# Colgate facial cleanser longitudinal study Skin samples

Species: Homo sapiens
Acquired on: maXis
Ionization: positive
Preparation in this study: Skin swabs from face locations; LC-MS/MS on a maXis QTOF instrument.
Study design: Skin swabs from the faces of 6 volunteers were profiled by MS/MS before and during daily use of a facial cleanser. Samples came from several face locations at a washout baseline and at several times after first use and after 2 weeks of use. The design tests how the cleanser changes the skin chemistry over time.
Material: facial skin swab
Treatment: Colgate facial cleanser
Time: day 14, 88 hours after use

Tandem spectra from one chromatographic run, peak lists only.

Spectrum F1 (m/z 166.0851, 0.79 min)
strong (>30%): 120.080 166.088
medium (5-30%): 95.050 120.154 137.982 151.036

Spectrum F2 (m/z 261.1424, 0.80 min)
strong (>30%): 243.135 244.132
medium (5-30%): 120.083 129.066 132.101 133.109 141.958 143.099 187.070 198.116 199.115 215.088 220.887 242.147 243.187 243.233 245.115 258.876

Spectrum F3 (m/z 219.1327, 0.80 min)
strong (>30%): 219.131
medium (5-30%): 132.098 173.128 176.117 182.082 183.102 196.780

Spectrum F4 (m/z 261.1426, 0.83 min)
strong (>30%): 243.131 261.139
medium (5-30%): 86.102 132.102 139.037 139.078 170.118 189.075 197.128 242.148 244.133 244.883 245.098
weak (<5%): 143.997 147.005 192.996 209.968 242.011

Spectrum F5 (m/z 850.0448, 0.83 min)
strong (>30%): 808.004 850.051
medium (5-30%): 319.934 675.981 809.000
weak (<5%): 299.925 348.981 563.963

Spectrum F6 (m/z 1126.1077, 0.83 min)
strong (>30%): 188.070 205.096 922.008
medium (5-30%): 203.136 206.100 923.013
weak (<5%): 159.099

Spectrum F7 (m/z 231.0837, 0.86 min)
strong (>30%): 231.085
medium (5-30%): 108.095 132.100 144.094 173.075 185.169 214.077
weak (<5%): 184.118

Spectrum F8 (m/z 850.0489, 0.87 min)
strong (>30%): 808.002 850.049
medium (5-30%): 227.924 236.959 299.923 359.948 391.933 543.953 563.967 675.979 809.001
weak (<5%): 272.980 327.991 409.968 411.943 594.480 678.013 696.005

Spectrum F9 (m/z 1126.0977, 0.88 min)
strong (>30%): 188.069 205.097 922.007
medium (5-30%): 189.071 206.097 923.015

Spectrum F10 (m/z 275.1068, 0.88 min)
strong (>30%): 258.070 275.108
medium (5-30%): 154.992 159.097 170.086 192.996 210.938 219.023 228.979 234.021 234.950 236.959 251.996 257.241 259.138
weak (<5%): 230.125

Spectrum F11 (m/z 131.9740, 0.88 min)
strong (>30%): 113.962 131.972
medium (5-30%): 87.041

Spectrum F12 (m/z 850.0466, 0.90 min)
strong (>30%): 807.999
medium (5-30%): 431.943 543.961 675.984 809.009 850.046
weak (<5%): 447.451 655.966

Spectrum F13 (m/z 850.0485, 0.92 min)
strong (>30%): 807.999 850.049
medium (5-30%): 635.966 675.976 809.006
weak (<5%): 319.933 543.940 676.984 810.003

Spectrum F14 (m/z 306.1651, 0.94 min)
strong (>30%): 132.099 175.071 219.129 306.161
medium (5-30%): 103.058 129.065 139.040 148.082 165.090 183.214 189.017 201.126 212.211 220.129 229.113 284.022 285.067 286.048

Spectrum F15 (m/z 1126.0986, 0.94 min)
strong (>30%): 188.070 205.096 922.013
medium (5-30%): 189.074 206.100 922.993
weak (<5%): 207.103

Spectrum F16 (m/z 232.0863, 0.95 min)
strong (>30%): 115.092 133.100 174.162 185.163 208.005 208.963 213.959 230.161 232.089
medium (5-30%): 86.094 125.065 133.074 205.985 213.152 215.131

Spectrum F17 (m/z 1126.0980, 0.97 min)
strong (>30%): 188.071 205.097
medium (5-30%): 206.100 922.011
weak (<5%): 923.004

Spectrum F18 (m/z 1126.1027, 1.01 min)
strong (>30%): 188.069 205.097
medium (5-30%): 206.099 922.011
weak (<5%): 923.021

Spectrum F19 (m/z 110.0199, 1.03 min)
strong (>30%): 98.514
medium (5-30%): 90.527 98.804 99.508
weak (<5%): 98.678

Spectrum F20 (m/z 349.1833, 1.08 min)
strong (>30%): 327.160
medium (5-30%): 132.104 176.094 185.084 188.064 191.075 196.991 216.096 285.170 289.183 291.145 303.184 311.144 323.142 326.157 337.175 347.121 349.180

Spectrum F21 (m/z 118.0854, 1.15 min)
strong (>30%): 118.065 118.088
medium (5-30%): 117.057 117.984

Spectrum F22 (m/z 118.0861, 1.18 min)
strong (>30%): 118.086
weak (<5%): 111.700

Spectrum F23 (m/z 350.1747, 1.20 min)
strong (>30%): 89.022 151.022 183.101 299.140 305.134 327.158 328.161
medium (5-30%): 181.070 210.084 219.053 226.149 227.060 246.090 263.050 269.120 285.075 301.133 348.174

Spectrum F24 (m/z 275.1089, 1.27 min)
strong (>30%): 275.110
medium (5-30%): 130.080 157.055 166.087 202.092 215.200 228.984 229.998 231.081 232.169 241.220 255.223 257.148 257.246 259.110 264.039 273.183

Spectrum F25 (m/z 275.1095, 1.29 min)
strong (>30%): 275.110
medium (5-30%): 147.072 170.064 184.078 194.126 212.204 232.172 241.053 256.044 256.156 258.144 273.131
weak (<5%): 184.130 184.157 267.312

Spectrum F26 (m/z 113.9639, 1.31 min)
strong (>30%): 114.091
medium (5-30%): 113.062 113.959

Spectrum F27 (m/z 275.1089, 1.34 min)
strong (>30%): 275.108
medium (5-30%): 109.099 111.085 132.101 138.055 237.065 253.969 257.149 258.071

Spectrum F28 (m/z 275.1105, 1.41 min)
strong (>30%): 275.111
medium (5-30%): 99.989 113.058 174.945 187.001 188.072 200.130 202.081 203.139 256.998 257.255 271.108
weak (<5%): 258.123

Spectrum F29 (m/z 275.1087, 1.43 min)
strong (>30%): 275.110
medium (5-30%): 113.059 157.080 183.175 192.957 205.097 228.138 228.981 229.980 230.133 256.177 258.077 273.172
weak (<5%): 201.847

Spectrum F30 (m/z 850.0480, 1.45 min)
strong (>30%): 807.999 850.049
medium (5-30%): 411.950 431.945 563.970 655.967 675.982 809.012 810.012
weak (<5%): 551.997

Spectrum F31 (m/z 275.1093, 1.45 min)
strong (>30%): 275.109
medium (5-30%): 154.966 157.093 160.986 167.071 203.094 211.111 229.051 231.090 257.214 273.270
weak (<5%): 197.093 229.932

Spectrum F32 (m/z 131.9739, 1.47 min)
strong (>30%): 113.962 114.089 131.974
medium (5-30%): 121.963

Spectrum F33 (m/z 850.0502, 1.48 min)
strong (>30%): 808.004 850.043
medium (5-30%): 299.929 319.936 431.951 563.976 675.977 695.973 809.008
weak (<5%): 294.916 320.938 523.949 655.988 811.015

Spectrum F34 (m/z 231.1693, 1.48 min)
strong (>30%): 118.086 207.214 231.166
medium (5-30%): 86.098 87.098 118.859 119.091 170.916 183.110 184.113 212.104 215.149 227.021

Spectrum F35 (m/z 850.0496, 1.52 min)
strong (>30%): 807.997 850.044
medium (5-30%): 431.945 655.978 675.970 809.005
weak (<5%): 299.941 319.932 451.948 584.008

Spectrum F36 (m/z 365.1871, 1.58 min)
strong (>30%): 299.122 319.158 342.175 363.166
medium (5-30%): 149.026 187.009 189.054 255.100 261.051 281.119 287.123 297.174 299.154 300.134 301.193 302.135 319.319 324.169

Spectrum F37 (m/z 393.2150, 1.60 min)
strong (>30%): 149.022 393.210
medium (5-30%): 150.032 164.925 225.924 230.150 250.068 294.150 303.115 324.069 327.166 329.194 333.205 347.180 365.202 374.191 391.242 391.324

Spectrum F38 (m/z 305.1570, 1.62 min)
strong (>30%): 257.009 263.074 267.162 280.860 285.124 288.200 301.166 303.142
medium (5-30%): 166.039 259.108 261.128 282.983 303.228

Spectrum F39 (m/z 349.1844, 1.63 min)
strong (>30%): 327.167 328.160 349.181
medium (5-30%): 132.100 135.084 174.958 176.991 217.136 251.014 265.090 285.113 303.015 303.139 307.137 314.173 325.147 325.177 326.907

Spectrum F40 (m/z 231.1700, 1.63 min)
strong (>30%): 231.174
medium (5-30%): 131.972 185.162 210.001 213.080 229.235

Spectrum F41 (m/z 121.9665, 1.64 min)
strong (>30%): 121.966
medium (5-30%): 82.025 103.952

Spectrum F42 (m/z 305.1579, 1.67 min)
strong (>30%): 305.159
medium (5-30%): 85.030 99.074 129.104 164.069 178.023 186.118 207.095 211.163 211.205 223.124 233.156 241.874 282.894 285.181 288.174 301.162 303.093

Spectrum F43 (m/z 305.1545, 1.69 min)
strong (>30%): 305.158
medium (5-30%): 199.872 230.864 268.056 281.903 303.132
weak (<5%): 141.086 243.220 285.244

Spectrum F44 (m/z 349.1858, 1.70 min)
strong (>30%): 349.182
medium (5-30%): 205.106 210.004 221.095 233.113 258.979 285.108 298.055 301.178 303.178 305.141 308.148 308.253 311.153 316.184 326.169 327.160 328.160

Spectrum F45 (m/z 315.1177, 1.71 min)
strong (>30%): 149.058
medium (5-30%): 110.070 158.122 177.107 191.009 205.192 229.153 235.117 245.048 250.071 275.138 285.176 286.045 290.042 290.283 291.984 297.150 313.253

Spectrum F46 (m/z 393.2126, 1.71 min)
strong (>30%): 347.201 393.208
medium (5-30%): 158.099 167.031 224.049 245.181 246.137 285.168 301.073 322.134 326.019 329.179 333.149 347.971 348.161 348.186 365.199 391.187

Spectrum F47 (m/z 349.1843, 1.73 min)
strong (>30%): 349.182
medium (5-30%): 160.077 171.117 181.940 200.171 201.050 223.112 227.197 240.240 279.134 291.072 298.945 305.131 312.075 325.155 327.169 328.152 329.181

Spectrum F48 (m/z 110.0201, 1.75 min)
strong (>30%): 98.512
medium (5-30%): 86.997

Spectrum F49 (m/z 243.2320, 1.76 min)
strong (>30%): 126.059 147.035 154.997 167.111 183.099 184.181 189.129
medium (5-30%): 187.160

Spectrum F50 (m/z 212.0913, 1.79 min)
strong (>30%): 90.903 126.016 131.970 133.099 134.016 137.126 149.057 155.977 163.072 167.106 172.960 177.162 195.108

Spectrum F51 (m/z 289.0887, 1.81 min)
strong (>30%): 289.085
medium (5-30%): 86.095 130.047 133.054 156.892 172.114 185.997 204.058 223.058 231.054 236.074 237.152 243.975 245.101 262.038 282.878 287.005 287.090

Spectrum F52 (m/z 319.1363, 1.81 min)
strong (>30%): 319.137
medium (5-30%): 170.045 208.210 243.066 243.226 261.125 262.030 264.085 278.179 279.229 280.003 282.100 296.111 304.056 317.154
weak (<5%): 273.836 289.169 303.131

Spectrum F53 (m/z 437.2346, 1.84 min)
strong (>30%): 437.237
medium (5-30%): 86.062 171.078 206.945 234.004 260.110 277.089 280.176 281.111 290.856 304.750 329.213 354.142 371.211 379.175 391.170 403.100 419.144

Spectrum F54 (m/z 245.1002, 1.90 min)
strong (>30%): 245.096
medium (5-30%): 86.095 159.980 186.092 222.107 222.962 228.178 229.211

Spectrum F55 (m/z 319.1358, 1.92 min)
strong (>30%): 319.139
medium (5-30%): 223.121 261.132 274.109 303.139
weak (<5%): 187.119 199.020 209.974 233.064 236.904 243.077 255.155 263.093 272.104 272.144 273.069 275.056 317.093

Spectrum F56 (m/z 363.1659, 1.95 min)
strong (>30%): 303.140 363.162
medium (5-30%): 176.098 177.161 181.046 229.066 231.097 248.144 255.092 286.160 299.131 300.148 304.140 305.151 306.155 319.159 321.146 344.168

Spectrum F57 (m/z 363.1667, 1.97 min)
strong (>30%): 303.143 305.154 363.162
medium (5-30%): 139.126 181.036 190.080 242.920 244.115 307.146 316.150 317.157 319.103 319.159 337.188 339.000 341.183 342.169 345.166

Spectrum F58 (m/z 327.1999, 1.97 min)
strong (>30%): 133.087 327.197
medium (5-30%): 111.082 129.053 147.114 177.106 178.111 179.121 187.110 213.158 236.164 249.063 266.137 280.164 285.045 286.281 299.142 325.243

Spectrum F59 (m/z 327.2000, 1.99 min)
strong (>30%): 102.054 103.040 125.130 133.087 177.107 195.097 215.138 221.140 239.151 241.129 280.161 283.175 286.869 303.176 311.190 325.118
medium (5-30%): 206.158 237.063

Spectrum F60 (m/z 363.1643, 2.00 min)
strong (>30%): 303.144 363.164
medium (5-30%): 101.062 105.032 159.074 197.103 225.150 233.064 244.117 246.153 263.134 292.023 304.152 321.243 324.170 337.155 342.176 361.222
